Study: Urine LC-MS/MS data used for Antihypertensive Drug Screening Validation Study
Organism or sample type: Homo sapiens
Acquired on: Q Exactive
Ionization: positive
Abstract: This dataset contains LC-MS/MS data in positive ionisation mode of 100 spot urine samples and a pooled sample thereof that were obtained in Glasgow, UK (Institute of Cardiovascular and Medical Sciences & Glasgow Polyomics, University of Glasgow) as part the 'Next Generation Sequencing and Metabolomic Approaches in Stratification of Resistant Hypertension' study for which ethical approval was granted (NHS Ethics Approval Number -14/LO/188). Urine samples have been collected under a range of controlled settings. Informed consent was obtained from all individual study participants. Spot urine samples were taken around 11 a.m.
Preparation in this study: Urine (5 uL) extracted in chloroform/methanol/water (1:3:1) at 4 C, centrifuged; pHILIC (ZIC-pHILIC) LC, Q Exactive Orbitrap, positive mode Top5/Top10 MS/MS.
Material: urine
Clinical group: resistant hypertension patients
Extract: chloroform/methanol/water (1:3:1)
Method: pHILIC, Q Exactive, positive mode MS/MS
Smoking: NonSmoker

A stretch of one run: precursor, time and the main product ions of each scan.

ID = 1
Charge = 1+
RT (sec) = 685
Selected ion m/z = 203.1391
          M/Z    norm. int.
      56.0499          0.05
      58.0652          0.05
      67.0546          0.05
      70.0651          0.10
      72.0810          0.03
      84.0811          1.00
      98.0961          0.44
     112.1119          0.31
     129.1392          0.22
     130.0868          0.10
     143.1186          0.19
     161.1278          0.07
     203.1381          0.52
$$$$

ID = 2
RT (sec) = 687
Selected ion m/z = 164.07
          M/Z    norm. int.
      82.0138          0.05
      93.0589          0.02
     100.0241          1.00
     118.0347          0.73
     123.0405          0.15
     127.8982          0.02
     141.0512          0.09
     164.0694          0.02
$$$$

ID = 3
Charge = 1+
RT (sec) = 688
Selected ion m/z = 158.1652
          M/Z    norm. int.
      58.0655          0.33
      70.0650          0.86
      72.0806          1.00
      81.0696          0.10
      98.0352          0.12
      98.0962          0.72
     113.0704          0.10
     141.1386          0.14
$$$$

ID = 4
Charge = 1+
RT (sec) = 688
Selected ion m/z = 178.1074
          M/Z    norm. int.
      58.0655          0.14
      59.0735          0.03
      60.0809          0.21
      73.0282          0.06
      75.0135          0.03
     102.0918          0.22
     119.0337          0.07
     178.1078          1.00
$$$$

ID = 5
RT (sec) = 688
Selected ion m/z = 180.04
          M/Z    norm. int.
      53.0389          0.02
      56.9652          1.00
      97.9911          0.09
     105.0334          0.13
     116.0023          0.13
$$$$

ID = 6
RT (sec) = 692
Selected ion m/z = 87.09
          M/Z    norm. int.
      53.0391          0.11
      58.0651          0.05
      70.0650          1.00
      87.0919          0.15
$$$$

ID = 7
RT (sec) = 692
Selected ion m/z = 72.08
          M/Z    norm. int.
      55.0547          0.32
      56.0497          0.03
      57.0578          0.17
      72.0810          1.00
$$$$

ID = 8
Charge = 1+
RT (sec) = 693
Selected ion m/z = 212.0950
          M/Z    norm. int.
      53.0026          0.02
      58.0652          0.13
      59.0493          0.02
      70.0649          0.01
      72.0806          0.11
      88.0756          0.04
      90.0914          0.08
     123.0108          0.12
     141.0210          0.01
     168.0677          0.04
     212.0957          1.00
$$$$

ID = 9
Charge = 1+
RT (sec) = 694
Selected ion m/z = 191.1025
          M/Z    norm. int.
      56.0497          0.14
      62.0601          0.54
      81.0696          0.04
      84.0444          1.00
     107.9686          0.03
     109.0644          0.04
     128.0709          0.31
     130.0501          0.19
     137.0608          0.06
     148.9970          0.03
     173.0922          0.08
     174.0767          0.37
     191.1016          0.08
$$$$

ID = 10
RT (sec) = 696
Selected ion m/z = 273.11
          M/Z    norm. int.
      61.0284          0.03
      95.0608          0.18
      96.0683          0.15
     123.0560          0.03
     141.0652          1.00
$$$$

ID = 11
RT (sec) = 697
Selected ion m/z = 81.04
          M/Z    norm. int.
      53.9978          0.30
      54.0343          1.00
      63.0773          0.03
      63.9215          0.03
$$$$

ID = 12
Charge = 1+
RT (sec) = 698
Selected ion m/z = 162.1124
          M/Z    norm. int.
      57.0336          0.03
      57.0702          0.11
      60.0809          0.02
      67.0545          0.32
      70.0649          0.02
      71.0491          0.02
      85.0285          0.02
      85.0643          0.73
      95.0486          0.05
      98.0960          0.07
     102.0909          0.02
     103.0386          0.03
     116.1067          0.62
     162.1118          1.00
$$$$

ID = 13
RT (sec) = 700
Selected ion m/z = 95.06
          M/Z    norm. int.
      53.9978          0.88
      54.0343          0.58
      68.0497          0.18
      69.0351          0.03
      95.0600          1.00
$$$$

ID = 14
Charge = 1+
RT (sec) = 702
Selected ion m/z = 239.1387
          M/Z    norm. int.
      54.0074          0.02
      56.0497          0.09
      67.0544          0.05
      72.0804          0.03
      84.0810          1.00
     110.0599          0.45
     130.0865          0.25
     165.1391          0.04
     193.1349          0.08
     194.0854          0.06
     194.1187          0.04
     211.2342          0.04
     239.1377          0.38
$$$$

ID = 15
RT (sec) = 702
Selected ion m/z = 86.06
          M/Z    norm. int.
      57.0336          0.77
      62.9369          0.36
      69.0449          0.56
      69.0574          0.37
      71.0605          0.59
      86.0596          1.00
$$$$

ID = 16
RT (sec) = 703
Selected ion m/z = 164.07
          M/Z    norm. int.
      82.0138          0.04
     100.0242          1.00
     111.0443          0.02
     118.0347          0.68
     123.0406          0.11
     141.0513          0.10
$$$$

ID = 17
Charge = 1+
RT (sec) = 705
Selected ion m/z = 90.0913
          M/Z    norm. int.
      57.0578          0.03
      70.0650          0.10
      72.0811          1.00
      73.0845          0.02
      90.0912          0.53
$$$$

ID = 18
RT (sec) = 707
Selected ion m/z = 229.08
          M/Z    norm. int.
      68.0497          0.03
      70.0649          1.00
      86.0604          0.04
     132.0652          0.12
     229.0808          0.02
$$$$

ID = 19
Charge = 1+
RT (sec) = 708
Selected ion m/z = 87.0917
          M/Z    norm. int.
      53.0390          0.11
      58.0652          0.06
      70.0651          1.00
      87.0921          0.16
$$$$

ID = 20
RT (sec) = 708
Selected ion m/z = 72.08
          M/Z    norm. int.
      53.0389          0.01
      55.0547          0.32
      56.0497          0.03
      57.0578          0.17
      72.0810          1.00
$$$$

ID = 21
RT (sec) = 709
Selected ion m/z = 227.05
          M/Z    norm. int.
      62.9819          0.27
     104.9926          0.09
     119.0078          0.11
     143.0082          0.12
     227.0487          1.00
$$$$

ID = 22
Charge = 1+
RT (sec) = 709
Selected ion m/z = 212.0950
          M/Z    norm. int.
      53.0023          0.02
      58.0653          0.16
      59.0494          0.03
      70.0649          0.01
      72.0807          0.12
      88.0753          0.03
      90.0915          0.09
     123.0109          0.13
     166.0527          0.01
     168.0677          0.04
     212.0959          1.00
$$$$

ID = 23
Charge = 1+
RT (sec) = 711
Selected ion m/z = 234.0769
          M/Z    norm. int.
      62.9293          0.19
      74.0963          0.11
      95.0600          0.02
     104.0711          0.03
     112.0735          0.03
     121.9667          0.05
     123.9635          0.02
     144.9926          0.34
     170.0926          0.02
     187.8826          0.40
     188.1028          0.16
     199.1686          0.05
     203.2226          0.13
     205.0679          1.00
     206.0720          0.07
     207.1593          0.03
     210.8991          0.22
     212.0954          0.48
     217.1291          0.05
     229.0808          0.05
     229.1181          0.24
     234.0771          0.49
$$$$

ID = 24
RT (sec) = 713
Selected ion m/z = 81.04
          M/Z    norm. int.
      50.0104          0.03
      53.9977          0.22
      54.0343          1.00
$$$$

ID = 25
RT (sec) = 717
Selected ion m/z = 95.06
          M/Z    norm. int.
      53.9978          0.96
      54.0343          0.48
      68.0497          0.23
      95.0601          1.00
$$$$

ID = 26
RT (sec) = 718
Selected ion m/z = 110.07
          M/Z    norm. int.
      56.0498          0.31
      83.0607          0.63
      93.0444          0.41
     105.8643          0.05
     110.0717          1.00
$$$$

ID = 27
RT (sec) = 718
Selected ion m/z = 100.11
          M/Z    norm. int.
      55.0544          0.36
      70.0649          0.04
      72.0805          0.26
      83.0851          0.16
     100.1124          1.00
$$$$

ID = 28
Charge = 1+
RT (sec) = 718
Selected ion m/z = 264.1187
          M/Z    norm. int.
      57.0336          0.03
      87.0549          0.03
      90.0548          0.46
     132.0766          1.00
     264.1199          0.53
$$$$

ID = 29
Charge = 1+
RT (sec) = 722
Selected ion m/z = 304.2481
          M/Z    norm. int.
      53.0024          0.07
      55.0544          0.11
      69.0701          0.73
      83.0851          0.04
     111.1165          1.00
     199.1682          0.13
$$$$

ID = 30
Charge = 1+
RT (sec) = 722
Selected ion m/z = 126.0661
          M/Z    norm. int.
      56.9260          0.04
      81.0447          0.25
      82.0533          0.06
      95.0241          0.06
     109.0397          0.33
     109.0753          0.05
     126.0660          1.00
$$$$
